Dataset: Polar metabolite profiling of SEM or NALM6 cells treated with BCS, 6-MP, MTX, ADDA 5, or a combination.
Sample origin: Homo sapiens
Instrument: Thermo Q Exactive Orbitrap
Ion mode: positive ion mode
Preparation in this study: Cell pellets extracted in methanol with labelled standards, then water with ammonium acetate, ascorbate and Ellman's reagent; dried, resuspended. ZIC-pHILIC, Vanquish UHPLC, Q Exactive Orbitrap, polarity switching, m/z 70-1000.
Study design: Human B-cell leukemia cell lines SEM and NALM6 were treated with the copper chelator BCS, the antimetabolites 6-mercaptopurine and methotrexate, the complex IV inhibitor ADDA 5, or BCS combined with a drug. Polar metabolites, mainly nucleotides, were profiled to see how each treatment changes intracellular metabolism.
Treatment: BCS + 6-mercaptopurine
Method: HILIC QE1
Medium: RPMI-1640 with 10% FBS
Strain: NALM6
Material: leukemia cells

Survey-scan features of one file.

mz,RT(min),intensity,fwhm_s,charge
280.114,10.28,9.8e4,26,-
272.076,10.28,9.6e4,19,-
215.006,10.28,9.0e4,8,-
466.130,10.28,8.0e4,28,-
385.108,10.28,7.9e4,16,-
392.129,10.28,6.5e4,16,-
176.082,10.28,6.5e4,15,-
333.057,10.28,6.5e4,6,-
429.037,10.28,6.4e4,11,-
261.036,10.28,4.9e4,10,-
152.082,10.28,4.9e4,10,-
136.062,10.31,9.7e5,172,-
391.044,10.31,2.2e5,18,-
164.055,10.31,1.5e5,18,-
363.066,10.31,1.2e5,23,-
370.097,10.31,1.1e5,45,-
283.018,10.31,7.7e4,13,-
182.077,10.31,5.8e4,24,-
247.056,10.34,7.5e5,15,1
569.009,10.34,8.1e4,26,-
462.087,10.34,6.3e4,29,-
480.097,10.34,5.9e4,16,-
354.227,10.34,5.2e4,33,-
308.061,10.34,4.8e4,11,-
362.119,10.36,8.7e5,15,1
269.037,10.39,8.5e4,13,-
262.055,10.42,6.1e4,52,-
116.107,10.42,5.9e4,23,-
135.055,10.42,5.7e4,16,-
277.102,10.44,5.3e5,13,1
375.114,10.44,4.5e5,15,1
365.069,10.44,2.2e5,10,-
334.087,10.44,1.5e5,21,-
366.066,10.44,1.5e5,36,-
360.113,10.44,1.3e5,11,-
109.076,10.44,8.0e4,57,-
307.066,10.44,7.5e4,11,-
314.134,10.44,5.7e4,64,-
409.108,10.44,5.5e4,15,-
680.479,10.44,5.1e4,21,-
361.087,10.47,1.5e5,21,-
445.978,10.47,1.3e5,83,-
388.048,10.47,1.2e5,20,-
441.079,10.47,1.1e5,31,-
495.109,10.47,8.1e4,36,-
482.996,10.47,6.6e4,36,-
161.071,10.47,6.2e4,95,-
433.108,10.47,5.7e4,29,-
166.065,10.47,5.3e4,19,-
494.125,10.47,4.8e4,18,-
156.138,10.47,4.5e4,24,-
143.154,10.47,4.4e4,23,-
100.063,10.50,7.9e5,13,-
85.039,10.50,4.8e5,13,-
181.008,10.50,3.7e5,47,-
153.077,10.50,2.7e5,23,-
118.079,10.50,2.2e5,91,-
256.092,10.50,2.1e5,28,-
164.128,10.50,1.5e5,57,-
289.066,10.50,1.2e5,34,-
157.080,10.50,7.8e4,47,-
348.056,10.50,7.5e4,23,-
198.149,10.50,6.9e4,96,-
135.101,10.50,6.2e4,50,-
170.117,10.50,5.6e4,90,-
168.069,10.50,5.5e4,18,-
75.100,10.50,5.4e4,15,-
363.053,10.50,5.2e4,10,-
498.108,10.50,4.9e4,10,-
202.108,10.50,4.9e4,21,-
204.086,10.50,4.7e4,11,-
337.030,10.50,4.4e4,13,-
761.586,10.50,4.4e4,8,-
451.119,10.53,3.6e5,23,1
513.119,10.53,8.7e4,34,-
480.098,10.53,7.0e4,20,-
150.127,10.53,6.7e4,47,-
128.070,10.53,6.3e4,65,-
158.117,10.53,6.3e4,15,-
344.060,10.53,6.0e4,31,-
356.082,10.53,5.9e4,28,-
537.191,10.53,4.9e4,11,-
525.280,10.53,4.7e4,15,-
348.092,10.55,4.5e4,11,-
125.084,10.58,9.1e5,26,1
229.045,10.58,7.1e5,24,1
124.123,10.58,2.0e5,6,-
156.029,10.58,1.3e5,33,-
183.040,10.58,9.9e4,23,-
329.045,10.58,8.8e4,20,-
484.276,10.58,8.0e4,15,-
290.145,10.58,7.2e4,15,-
227.066,10.58,5.4e4,44,-
273.071,10.58,5.0e4,23,-
205.060,10.58,4.7e4,20,-
353.082,10.58,4.3e4,16,-
190.034,10.61,5.6e5,33,-
225.071,10.61,4.0e5,33,-
208.045,10.61,3.5e5,41,-
231.061,10.61,1.5e5,39,-
